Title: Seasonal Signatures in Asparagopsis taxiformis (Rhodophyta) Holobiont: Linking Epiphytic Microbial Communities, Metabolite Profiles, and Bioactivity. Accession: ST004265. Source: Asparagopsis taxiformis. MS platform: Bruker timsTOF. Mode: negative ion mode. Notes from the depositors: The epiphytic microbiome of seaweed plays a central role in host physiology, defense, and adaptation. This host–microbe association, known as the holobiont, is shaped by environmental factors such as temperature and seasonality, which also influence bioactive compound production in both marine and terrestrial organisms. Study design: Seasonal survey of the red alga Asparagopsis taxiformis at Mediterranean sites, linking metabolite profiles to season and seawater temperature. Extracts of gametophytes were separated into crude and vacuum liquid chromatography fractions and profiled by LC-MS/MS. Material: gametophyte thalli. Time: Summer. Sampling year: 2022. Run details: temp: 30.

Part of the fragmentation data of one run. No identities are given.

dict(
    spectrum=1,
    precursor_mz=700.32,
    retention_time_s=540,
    mz=np.array([126.91,255.23,312.29,313.29,476.28,502.08,516.28,641.58]),
    intensity=np.array([100,12,33,11,14,9,18,22])
)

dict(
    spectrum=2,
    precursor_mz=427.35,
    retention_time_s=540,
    mz=np.array([126.91,155.08,365.16,366.17,427.06]),
    intensity=np.array([100,71,24,25,55])
)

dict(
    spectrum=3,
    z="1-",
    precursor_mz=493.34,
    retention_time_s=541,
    mz=np.array([493.34]),
    intensity=np.array([100])
)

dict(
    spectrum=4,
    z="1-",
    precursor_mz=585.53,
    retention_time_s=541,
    mz=np.array([126.90,255.23,256.24]),
    intensity=np.array([2,100,16])
)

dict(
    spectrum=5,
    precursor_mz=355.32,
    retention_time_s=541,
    mz=np.array([255.23,355.32]),
    intensity=np.array([17,100])
)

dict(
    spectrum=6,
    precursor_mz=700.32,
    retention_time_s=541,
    mz=np.array([126.90,255.23,305.01,312.29,313.29,426.28,476.27,496.27,496.29,516.28,641.56]),
    intensity=np.array([66,14,18,100,11,14,19,14,15,11,14])
)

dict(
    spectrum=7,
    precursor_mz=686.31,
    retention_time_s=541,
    mz=np.array([126.90,256.24,312.29,355.32,358.29,641.58]),
    intensity=np.array([100,47,32,48,26,37])
)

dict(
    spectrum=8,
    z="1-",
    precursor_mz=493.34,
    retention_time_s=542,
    mz=np.array([255.24,493.34]),
    intensity=np.array([9,100])
)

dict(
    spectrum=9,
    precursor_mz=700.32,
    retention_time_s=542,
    mz=np.array([126.91,256.24,265.00,312.29,497.29,641.57]),
    intensity=np.array([100,16,16,86,13,44])
)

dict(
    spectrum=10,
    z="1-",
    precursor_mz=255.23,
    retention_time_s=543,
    mz=np.array([255.23]),
    intensity=np.array([100])
)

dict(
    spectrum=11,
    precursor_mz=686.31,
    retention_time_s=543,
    mz=np.array([126.90,355.32]),
    intensity=np.array([87,100])
)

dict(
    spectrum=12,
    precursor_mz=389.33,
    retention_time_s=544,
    mz=np.array([133.00,283.26]),
    intensity=np.array([100,95])
)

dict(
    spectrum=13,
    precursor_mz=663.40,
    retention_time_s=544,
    mz=np.array([126.91,255.23,256.24,363.18,365.15,366.15,407.26,601.41,602.45,617.48]),
    intensity=np.array([23,100,10,6,7,13,7,7,6,7])
)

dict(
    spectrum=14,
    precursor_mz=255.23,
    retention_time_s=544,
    mz=np.array([255.23,256.24,257.24]),
    intensity=np.array([100,16,1])
)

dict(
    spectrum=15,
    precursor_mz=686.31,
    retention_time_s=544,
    mz=np.array([126.90,312.29,355.32]),
    intensity=np.array([100,40,95])
)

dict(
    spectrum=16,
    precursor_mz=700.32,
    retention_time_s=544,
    mz=np.array([126.91,290.77,312.29,387.27,436.26,456.27,457.26,476.27,496.28,516.28,516.29,641.57,642.55,642.58]),
    intensity=np.array([56,16,100,17,15,22,18,31,39,20,17,30,15,15])
)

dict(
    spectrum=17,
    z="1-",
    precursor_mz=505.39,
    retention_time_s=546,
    mz=np.array([126.90,378.20,505.39]),
    intensity=np.array([4,3,100])
)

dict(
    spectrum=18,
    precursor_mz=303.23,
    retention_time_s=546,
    mz=np.array([256.24,303.23]),
    intensity=np.array([12,100])
)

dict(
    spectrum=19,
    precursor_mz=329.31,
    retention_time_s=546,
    mz=np.array([126.91,227.58,237.11,283.26,284.27,311.28,313.25,313.26,329.29]),
    intensity=np.array([4,3,3,6,4,6,5,8,100])
)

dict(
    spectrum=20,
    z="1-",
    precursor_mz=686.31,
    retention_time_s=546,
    mz=np.array([126.91,312.29,355.32,516.29,641.55]),
    intensity=np.array([100,82,59,37,42])
)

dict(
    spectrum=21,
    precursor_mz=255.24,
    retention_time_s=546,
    mz=np.array([255.23]),
    intensity=np.array([100])
)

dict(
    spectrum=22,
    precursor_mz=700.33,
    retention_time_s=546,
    mz=np.array([126.90,255.23,305.00,312.28,312.29,313.29,456.26,476.27,496.28,496.34,517.29,641.57,642.57]),
    intensity=np.array([40,10,8,14,100,8,10,13,25,8,7,26,10])
)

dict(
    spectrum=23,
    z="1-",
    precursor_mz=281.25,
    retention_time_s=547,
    mz=np.array([192.02,281.25]),
    intensity=np.array([2,100])
)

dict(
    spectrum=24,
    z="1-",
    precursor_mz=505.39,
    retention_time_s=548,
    mz=np.array([505.35,505.39]),
    intensity=np.array([4,100])
)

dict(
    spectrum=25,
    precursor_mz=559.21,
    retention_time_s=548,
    mz=np.array([126.91,255.23]),
    intensity=np.array([100,9])
)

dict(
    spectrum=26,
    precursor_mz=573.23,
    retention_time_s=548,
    mz=np.array([126.90,241.22,490.29]),
    intensity=np.array([100,4,4])
)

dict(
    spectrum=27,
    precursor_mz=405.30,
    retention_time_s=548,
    mz=np.array([152.97,389.26,390.20,405.22,405.30]),
    intensity=np.array([8,30,9,100,35])
)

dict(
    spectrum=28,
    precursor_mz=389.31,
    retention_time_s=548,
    mz=np.array([329.29]),
    intensity=np.array([100])
)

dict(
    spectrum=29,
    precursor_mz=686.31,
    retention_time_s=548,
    mz=np.array([126.91,281.25,312.29]),
    intensity=np.array([95,59,100])
)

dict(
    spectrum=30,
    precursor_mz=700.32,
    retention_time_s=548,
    mz=np.array([126.91,222.00,264.99,312.29,313.29,456.27,476.27,496.28,516.29,540.26,641.57]),
    intensity=np.array([54,11,22,100,29,13,11,31,29,11,39])
)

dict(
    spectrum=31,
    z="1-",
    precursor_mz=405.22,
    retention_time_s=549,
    mz=np.array([358.99,389.25,390.20,391.20,405.22,405.28,405.30]),
    intensity=np.array([4,15,8,8,100,7,17])
)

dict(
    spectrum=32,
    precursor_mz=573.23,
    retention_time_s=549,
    mz=np.array([126.90,570.86]),
    intensity=np.array([100,7])
)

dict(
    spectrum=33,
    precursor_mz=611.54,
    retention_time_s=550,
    mz=np.array([281.25,282.25]),
    intensity=np.array([100,21])
)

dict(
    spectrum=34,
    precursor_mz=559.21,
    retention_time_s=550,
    mz=np.array([126.90,227.20,255.23,279.23,559.47]),
    intensity=np.array([100,13,24,14,12])
)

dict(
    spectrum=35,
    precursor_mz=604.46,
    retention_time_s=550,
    mz=np.array([126.90,281.25,283.27,604.46]),
    intensity=np.array([47,32,12,100])
)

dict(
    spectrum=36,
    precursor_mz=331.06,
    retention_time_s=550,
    mz=np.array([126.91,189.36,311.27,312.28,313.25,313.28,314.26,329.29,331.06,331.27]),
    intensity=np.array([82,15,22,21,33,16,17,94,100,29])
)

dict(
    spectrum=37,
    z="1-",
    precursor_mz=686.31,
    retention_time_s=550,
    mz=np.array([126.91,172.01,245.03,281.25,312.29,641.57]),
    intensity=np.array([100,24,23,29,64,49])
)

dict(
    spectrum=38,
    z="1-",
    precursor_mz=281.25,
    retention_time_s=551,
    mz=np.array([281.25,281.27]),
    intensity=np.array([100,1])
)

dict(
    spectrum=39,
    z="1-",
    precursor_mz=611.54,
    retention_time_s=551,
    mz=np.array([281.25,282.25]),
    intensity=np.array([100,22])
)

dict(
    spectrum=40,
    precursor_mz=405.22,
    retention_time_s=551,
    mz=np.array([389.26,405.22,405.30]),
    intensity=np.array([43,100,19])
)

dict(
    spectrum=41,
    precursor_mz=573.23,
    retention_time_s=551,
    mz=np.array([126.90,209.05,281.25]),
    intensity=np.array([100,4,4])
)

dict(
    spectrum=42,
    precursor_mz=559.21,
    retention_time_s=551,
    mz=np.array([126.90,255.23,461.36]),
    intensity=np.array([100,14,9])
)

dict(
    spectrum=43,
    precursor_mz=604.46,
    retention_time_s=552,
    mz=np.array([126.91,255.23,256.24,281.25,604.43,604.46]),
    intensity=np.array([55,19,12,23,14,100])
)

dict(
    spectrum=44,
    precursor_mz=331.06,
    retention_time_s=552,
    mz=np.array([126.91,312.28,313.26,329.29,331.06,331.06,331.28,331.30]),
    intensity=np.array([30,37,21,100,19,22,14,33])
)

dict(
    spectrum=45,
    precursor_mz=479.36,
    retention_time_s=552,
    mz=np.array([479.36]),
    intensity=np.array([100])
)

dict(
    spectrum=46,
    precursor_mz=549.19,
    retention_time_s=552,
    mz=np.array([110.99,126.90,255.24]),
    intensity=np.array([7,100,9])
)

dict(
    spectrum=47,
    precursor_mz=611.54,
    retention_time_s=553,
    mz=np.array([281.25,282.25]),
    intensity=np.array([100,19])
)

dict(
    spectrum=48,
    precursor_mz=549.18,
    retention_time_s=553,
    mz=np.array([126.91,229.18,253.10,533.36]),
    intensity=np.array([100,9,8,9])
)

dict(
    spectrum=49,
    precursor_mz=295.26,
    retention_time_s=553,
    mz=np.array([295.27]),
    intensity=np.array([100])
)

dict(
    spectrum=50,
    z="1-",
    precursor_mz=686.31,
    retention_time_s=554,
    mz=np.array([103.25,126.90,312.29,641.58]),
    intensity=np.array([30,100,57,38])
)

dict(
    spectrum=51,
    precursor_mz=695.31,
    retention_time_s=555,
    mz=np.array([126.91,695.31]),
    intensity=np.array([61,100])
)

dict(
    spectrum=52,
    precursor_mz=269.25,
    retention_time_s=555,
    mz=np.array([268.24,269.25]),
    intensity=np.array([16,100])
)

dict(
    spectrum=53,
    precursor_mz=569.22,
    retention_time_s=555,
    mz=np.array([126.90]),
    intensity=np.array([100])
)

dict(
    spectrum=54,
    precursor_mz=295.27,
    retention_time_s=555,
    mz=np.array([295.27,295.29]),
    intensity=np.array([100,13])
)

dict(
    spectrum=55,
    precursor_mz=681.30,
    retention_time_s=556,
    mz=np.array([126.90,681.31]),
    intensity=np.array([100,19])
)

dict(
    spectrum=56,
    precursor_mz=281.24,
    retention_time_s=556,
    mz=np.array([263.24,281.22,281.25]),
    intensity=np.array([1,1,100])
)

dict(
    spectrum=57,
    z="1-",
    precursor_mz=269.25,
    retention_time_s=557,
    mz=np.array([269.25]),
    intensity=np.array([100])
)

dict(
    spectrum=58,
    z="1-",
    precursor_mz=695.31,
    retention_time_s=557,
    mz=np.array([126.90,695.31]),
    intensity=np.array([72,100])
)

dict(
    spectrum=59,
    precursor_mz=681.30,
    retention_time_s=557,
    mz=np.array([126.90,681.30]),
    intensity=np.array([100,17])
)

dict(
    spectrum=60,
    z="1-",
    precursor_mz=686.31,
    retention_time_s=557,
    mz=np.array([126.91,312.29,456.28,641.59]),
    intensity=np.array([100,26,14,25])
)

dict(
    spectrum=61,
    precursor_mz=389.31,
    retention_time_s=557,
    mz=np.array([329.29]),
    intensity=np.array([100])
)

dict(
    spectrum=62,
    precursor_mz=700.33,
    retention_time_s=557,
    mz=np.array([126.91,147.01,305.00,312.29,313.17,313.29,456.27,476.28,496.28,497.28,516.28,516.29,540.27,641.57,642.62]),
    intensity=np.array([78,9,18,100,11,18,14,21,31,9,13,14,10,43,9])
)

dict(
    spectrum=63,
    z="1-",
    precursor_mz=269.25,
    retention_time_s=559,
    mz=np.array([269.25]),
    intensity=np.array([100])
)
